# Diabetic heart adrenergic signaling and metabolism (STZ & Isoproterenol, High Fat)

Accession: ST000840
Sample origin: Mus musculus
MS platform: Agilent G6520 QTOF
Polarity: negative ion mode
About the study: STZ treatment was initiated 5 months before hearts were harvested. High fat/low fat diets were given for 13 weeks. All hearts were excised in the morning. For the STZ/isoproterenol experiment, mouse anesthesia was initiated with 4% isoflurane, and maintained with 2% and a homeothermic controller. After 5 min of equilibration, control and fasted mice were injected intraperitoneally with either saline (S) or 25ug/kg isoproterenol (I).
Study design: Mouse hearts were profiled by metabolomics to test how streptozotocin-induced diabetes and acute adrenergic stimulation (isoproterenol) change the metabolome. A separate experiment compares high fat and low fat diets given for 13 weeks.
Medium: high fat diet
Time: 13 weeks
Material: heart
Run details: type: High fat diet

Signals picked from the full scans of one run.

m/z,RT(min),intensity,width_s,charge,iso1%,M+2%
967.537,10.61,1.9e3,9,-,-,-
167.035,10.61,1.5e3,15,-,-,-
362.811,10.61,1.1e3,27,-,-,-
164.976,10.61,9.1e2,4,-,-,-
130.083,10.62,9.2e2,5,-,-,-
246.893,10.64,4.0e3,34,-,-,-
180.924,10.64,2.9e3,37,-,-,-
248.892,10.64,1.7e3,7,-,-,-
257.061,10.64,1.1e3,8,-,-,-
364.806,10.64,9.9e2,25,-,-,-
908.521,10.64,9.8e2,51,-,-,-
286.886,10.66,2.3e3,14,-,-,-
304.852,10.66,1.9e3,33,-,-,-
294.899,10.66,1.7e3,13,-,-,-
214.952,10.66,1.2e3,18,-,-,-
182.922,10.66,1.1e3,9,-,-,-
344.845,10.66,1.1e3,18,-,-,-
392.849,10.66,9.2e2,12,-,-,-
288.883,10.66,8.7e2,12,-,-,-
238.881,10.67,2.3e3,30,-,-,-
228.927,10.67,2.2e3,14,-,-,-
352.857,10.67,1.9e3,10,-,-,-
162.956,10.67,1.2e3,17,-,-,-
232.996,10.67,1.1e3,18,-,-,-
410.813,10.67,1.1e3,16,-,-,-
164.972,10.67,8.6e2,5,-,-,-
334.891,10.67,8.5e2,13,-,-,-
216.968,10.69,2.7e3,13,-,-,-
208.957,10.69,1.7e3,16,-,-,-
306.848,10.69,1.1e3,14,-,-,-
190.990,10.71,1.6e3,21,-,-,-
240.878,10.71,1.6e3,26,-,-,-
206.989,10.71,1.4e3,19,-,-,-
306.851,10.71,1.4e3,12,-,-,-
233.039,10.71,9.8e2,24,-,-,-
214.044,10.72,4.0e3,24,-,-,-
244.998,10.72,1.6e3,16,-,-,-
182.919,10.72,1.0e3,16,-,-,-
256.955,10.72,9.8e2,16,-,-,-
195.038,10.72,8.6e2,19,-,-,-
